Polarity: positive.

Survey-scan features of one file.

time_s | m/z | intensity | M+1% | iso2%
928 | 138.976 | 2.1e1 | - | -
928 | 632.565 | 4.6e1 | - | -
928 | 223.982 | 3.9e1 | - | -
928 | 553.502 | 3.4e1 | - | -
928 | 523.469 | 3.1e1 | - | -
928 | 165.993 | 3.1e1 | - | -
928 | 511.468 | 2.4e1 | - | -
928 | 156.992 | 1.3e1 | - | -
928 | 286.895 | 1.3e1 | - | -
928 | 170.093 | 1.0e1 | - | -
929 | 630.543 | 4.3e1 | - | -
929 | 591.521 | 3.9e1 | - | -
929 | 581.543 | 3.1e1 | - | -
929 | 589.501 | 2.8e1 | - | -
929 | 597.556 | 2.3e1 | - | -
929 | 703.646 | 1.3e1 | - | -
929 | 519.424 | 1.2e1 | - | -
929 | 183.961 | 1.1e1 | - | -
929 | 479.387 | 9.3e0 | - | -
930 | 594.551 | 6.0e1 | - | -
930 | 646.584 | 5.3e1 | - | -
930 | 526.493 | 5.2e1 | 43 | -
930 | 662.593 | 4.3e1 | - | -
930 | 471.298 | 3.5e1 | - | -
930 | 546.464 | 3.4e1 | - | -
930 | 567.517 | 3.3e1 | - | -
930 | 569.534 | 2.9e1 | - | -
930 | 490.413 | 1.3e1 | - | -
930 | 678.621 | 3.8e1 | - | -
930 | 165.988 | 2.8e1 | - | -
930 | 495.432 | 1.6e1 | - | -
930 | 598.471 | 1.6e1 | - | -
930 | 286.899 | 1.5e1 | - | -
931 | 507.238 | 4.8e1 | - | -
931 | 494.442 | 3.4e1 | 48 | -
931 | 284.899 | 3.0e1 | - | -
931 | 146.976 | 2.7e1 | - | -
931 | 666.632 | 2.6e1 | - | -
931 | 470.440 | 2.2e1 | - | -
931 | 536.472 | 5.9e1 | - | -
931 | 636.587 | 5.1e1 | - | -
931 | 616.526 | 5.0e1 | - | -
931 | 145.955 | 3.8e1 | - | -
931 | 549.479 | 3.4e1 | - | -
932 | 186.975 | 5.2e1 | - | -
932 | 560.476 | 5.2e1 | - | -
932 | 618.538 | 5.1e1 | - | -
932 | 646.571 | 4.3e1 | - | -
932 | 512.479 | 4.2e1 | - | -
932 | 635.581 | 3.2e1 | - | -
932 | 927.159 | 2.8e1 | - | -
932 | 706.652 | 2.5e1 | - | -
932 | 105.961 | 7.5e0 | - | -
932 | 596.553 | 5.2e1 | - | -
932 | 648.580 | 4.6e1 | - | -
932 | 427.269 | 3.1e1 | - | -
932 | 645.565 | 2.6e1 | - | -
932 | 530.415 | 1.8e1 | - | -
932 | 734.673 | 1.7e1 | - | -
932 | 839.389 | 1.1e1 | - | -
933 | 593.543 | 4.2e1 | - | -
933 | 623.574 | 3.6e1 | - | -
933 | 338.328 | 3.3e1 | - | -
933 | 537.480 | 3.0e1 | - | -
933 | 507.230 | 3.0e1 | - | -
933 | 631.533 | 2.5e1 | - | -
933 | 547.461 | 2.4e1 | - | -
933 | 747.677 | 1.0e1 | - | -
933 | 602.515 | 5.0e1 | - | -
933 | 560.469 | 4.6e1 | - | -
933 | 101.510 | 2.7e1 | - | -
933 | 114.017 | 2.6e1 | - | -
933 | 657.556 | 2.0e1 | - | -
933 | 587.481 | 1.8e1 | - | -
933 | 483.441 | 1.2e1 | - | -
934 | 614.512 | 4.2e1 | 46 | -
934 | 575.491 | 3.3e1 | - | -
934 | 670.574 | 3.0e1 | - | -
934 | 643.540 | 2.7e1 | - | -
934 | 284.904 | 2.6e1 | - | -
934 | 710.605 | 1.5e1 | - | -
934 | 687.597 | 1.2e1 | - | -
934 | 704.642 | 2.4e1 | - | -
934 | 102.133 | 2.0e1 | - | -
934 | 182.186 | 1.5e1 | - | -
935 | 534.466 | 5.1e1 | - | -
935 | 644.556 | 3.8e1 | - | -
935 | 605.527 | 3.8e1 | - | -
935 | 581.535 | 3.0e1 | - | -
935 | 597.569 | 2.7e1 | - | -
935 | 525.487 | 2.7e1 | - | -
935 | 680.634 | 2.6e1 | - | -
935 | 590.516 | 5.9e1 | - | -
935 | 593.535 | 4.4e1 | - | -
935 | 600.512 | 3.9e1 | - | -
935 | 551.486 | 3.6e1 | - | -
935 | 563.486 | 3.3e1 | - | -
935 | 589.506 | 3.1e1 | - | -
935 | 572.484 | 3.1e1 | - | -
935 | 544.453 | 2.2e1 | - | -
